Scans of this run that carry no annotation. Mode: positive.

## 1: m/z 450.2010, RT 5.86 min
188.1434 12
240.0338 16
266.0481 58
267.0522 8
280.0637 28
290.1210 55
291.1254 11
292.0646 31
316.1388 11
330.1690 7
336.1277 35
344.1311 12
361.1380 9
362.1423 100
363.1438 20
390.1888 9
408.1467 41
409.1525 13

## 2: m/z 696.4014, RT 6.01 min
473.3101 4
544.4202 2
545.3368 4
588.4133 8
589.4150 3
652.4188 3
696.4001 100

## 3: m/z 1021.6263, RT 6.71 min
184.0739 100
185.0768 6
520.3409 67
521.3445 22
522.3486 4

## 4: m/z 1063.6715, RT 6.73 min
184.0738 100
185.0769 7
483.2497 4
520.3405 31
521.3435 10
542.3224 10
544.3406 34
545.3428 11
566.3204 5
1063.6715 13

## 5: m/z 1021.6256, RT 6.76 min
184.0737 100
185.0770 7
361.2759 13
481.2335 20
482.2364 5
484.2802 4
502.2948 12
503.2999 5
520.3401 51
521.3452 15
522.2569 7
524.2762 56
525.2798 13
526.2944 4
542.3217 8
544.3392 34
545.3442 8
546.2559 11

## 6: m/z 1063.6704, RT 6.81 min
104.1076 19
184.0738 30
483.2491 12
502.3299 4
520.3403 100
521.3438 29
522.3464 5
526.3300 4
542.3224 28
543.3253 8
544.3400 92
545.3436 29
546.3466 5
1061.6548 5
1063.6725 31

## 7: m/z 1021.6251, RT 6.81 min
104.1081 8
184.0735 17
502.3290 5
520.3406 100
521.3435 30
522.3447 5
544.3379 4

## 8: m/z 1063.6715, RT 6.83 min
104.1077 26
184.0740 41
483.2495 15
484.2516 4
502.3293 5
520.3405 100
521.3431 29
522.3463 5
526.3303 4
542.3218 35
543.3253 11
544.3405 94
545.3433 28
546.3450 6
1061.6521 5
1063.6724 21

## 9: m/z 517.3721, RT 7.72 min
135.0010 5
184.0723 18
342.3170 4
517.3722 100

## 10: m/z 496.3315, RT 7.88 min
184.0734 6
324.3335 4
355.3232 24
356.3250 9
496.3315 100

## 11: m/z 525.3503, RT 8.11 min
184.0737 12
525.3508 100

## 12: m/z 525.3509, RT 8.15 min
104.1083 3
184.0744 10
323.1990 3
525.3513 100

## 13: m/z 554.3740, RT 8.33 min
104.1085 7
184.0738 26
299.1980 57
300.1970 8
552.4022 6
554.3719 100

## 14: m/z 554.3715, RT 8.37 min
184.0706 2
299.1960 9
300.2009 2
340.3207 2
554.3729 100

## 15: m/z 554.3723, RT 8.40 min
184.0738 1
299.2003 2
373.2118 2
554.3721 100

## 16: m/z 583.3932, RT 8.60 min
583.3937 100
583.4591 3

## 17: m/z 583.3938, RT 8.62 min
583.3940 100
583.5148 1
583.6227 1

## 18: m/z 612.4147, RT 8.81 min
351.2235 2
431.1233 1
565.3148 1
566.2526 3
567.2531 1
612.4159 100

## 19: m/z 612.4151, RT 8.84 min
301.2105 1
612.4153 100

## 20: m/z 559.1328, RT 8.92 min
559.1329 100
559.4166 3

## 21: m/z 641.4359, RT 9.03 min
641.4367 100

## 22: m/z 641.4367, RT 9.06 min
641.4362 100
641.5516 1
641.6578 1
641.8560 1

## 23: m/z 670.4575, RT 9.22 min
184.0730 2
670.4578 100

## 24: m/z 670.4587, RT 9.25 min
670.3387 1
670.4578 100
670.8239 1

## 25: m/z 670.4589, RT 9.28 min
670.3746 2
670.4583 100
670.5835 1
670.8597 1

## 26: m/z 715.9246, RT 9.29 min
125.0003 5
126.0564 9
138.0587 5
144.0678 7
184.0752 100
185.0803 5
186.0774 9
204.0850 19
264.2676 19
265.2740 7
520.5059 8
521.5194 8

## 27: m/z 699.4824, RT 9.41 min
184.0753 3
699.4810 100

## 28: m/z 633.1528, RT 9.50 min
223.0688 1
287.0056 1
299.0614 1
300.0612 1
329.2466 5
330.2508 1
355.0728 1
356.0712 1
357.0699 2
633.1531 100

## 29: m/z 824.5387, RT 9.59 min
184.0738 100
185.0786 11
707.4962 17
708.4958 5
766.5790 31
767.5853 20
768.5903 6
821.6172 6
822.6306 10

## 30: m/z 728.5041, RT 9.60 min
184.0765 20
339.2911 19
340.2942 4
392.2968 8
728.4995 100

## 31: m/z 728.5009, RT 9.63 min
184.0746 6
339.2904 11
340.2982 2
392.2921 2
728.5012 100

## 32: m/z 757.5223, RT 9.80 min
146.9823 5
184.0734 30
226.9527 5
757.5224 100

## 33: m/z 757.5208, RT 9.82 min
184.0725 16
216.9242 2
481.2359 2
757.5229 100

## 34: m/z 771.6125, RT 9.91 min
146.9831 8
184.0746 100
185.0801 4
708.5049 4
709.5015 11
767.5832 3
768.5790 11
769.5743 6

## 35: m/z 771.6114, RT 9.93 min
146.9822 11
184.0746 100
185.0757 6
195.0039 3
226.9521 5
708.4942 3
709.5043 12
768.5782 11
769.5984 3

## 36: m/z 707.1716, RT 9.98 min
200.9505 3
707.1710 100

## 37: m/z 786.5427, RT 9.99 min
184.0741 100
185.0743 5
782.8514 5
786.5427 90

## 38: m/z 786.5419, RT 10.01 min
184.0747 74
185.0786 5
226.9536 4
605.5571 3
786.5421 100

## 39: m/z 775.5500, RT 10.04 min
184.0750 100
185.0791 13
200.9523 9
216.9280 6
389.2596 5
505.3391 5

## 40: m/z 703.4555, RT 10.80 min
158.9644 6
200.9514 6
226.9523 8
317.8770 6
635.4680 5
703.4576 100

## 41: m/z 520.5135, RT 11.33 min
252.2699 10
256.2624 3
264.2701 100
265.2733 23
282.2798 15
283.2859 3

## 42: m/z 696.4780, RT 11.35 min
158.9639 8
226.9526 10
317.8814 7
560.5032 100
561.5068 48
562.5031 9
693.4634 5

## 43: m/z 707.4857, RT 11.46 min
639.4991 100
640.5011 47
641.5033 11

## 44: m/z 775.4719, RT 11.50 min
613.4777 4
639.4992 100
640.5035 53
641.5074 10
642.5109 4
773.5078 4

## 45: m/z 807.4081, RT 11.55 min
639.5012 100
640.5001 50
641.5011 11

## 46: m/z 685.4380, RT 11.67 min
685.4387 100

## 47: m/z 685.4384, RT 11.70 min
685.4384 100

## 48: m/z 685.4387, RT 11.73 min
685.4384 100

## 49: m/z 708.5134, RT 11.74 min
200.9520 17
439.2054 14
495.2646 61
496.2729 14
551.3309 100
552.3333 25
553.3319 11
607.3943 91
608.3964 48
639.4940 10
663.4564 75
664.4569 34
665.4590 10
686.1237 8
705.4734 5
708.5233 7

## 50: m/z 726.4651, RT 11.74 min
685.4389 100
686.4421 52
687.4451 11

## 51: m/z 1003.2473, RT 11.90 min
299.0635 5
355.0762 7
641.5337 6
1003.2485 100

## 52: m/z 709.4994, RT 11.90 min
641.5118 100
642.5167 41
643.5209 15
705.7986 5
706.1370 4
706.4653 6
706.8088 5

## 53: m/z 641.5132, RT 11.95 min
283.2633 4
641.5134 100

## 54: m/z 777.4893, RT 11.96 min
641.5132 100
642.5148 50
643.5161 12

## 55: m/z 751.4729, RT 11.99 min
615.4995 100
616.5035 43
617.5043 12
696.8102 5

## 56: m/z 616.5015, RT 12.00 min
337.2773 8
616.5022 100

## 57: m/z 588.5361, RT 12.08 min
587.5497 59
588.5411 100

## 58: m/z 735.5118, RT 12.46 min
226.9542 10
341.3018 5
667.5272 100
668.5326 31
669.5408 7

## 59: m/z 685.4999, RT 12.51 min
617.5119 100
617.5822 3
618.5140 44
619.5222 12

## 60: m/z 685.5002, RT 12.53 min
90.9767 5
617.5125 100
618.5161 43
619.5130 9

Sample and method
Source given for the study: food metagenome
Instrument: maXis
Study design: A reference collection of about 3500 food and beverage samples from the Global FoodOmics Project, analysed by untargeted LC-MS/MS to support a food-specific spectral search tool. The runs are not arranged as a controlled experiment with comparison groups.
Sample: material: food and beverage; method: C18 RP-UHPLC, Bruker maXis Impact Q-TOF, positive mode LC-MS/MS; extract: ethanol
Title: Global Foodomics dataset 3500
Keywords: food
MassIVE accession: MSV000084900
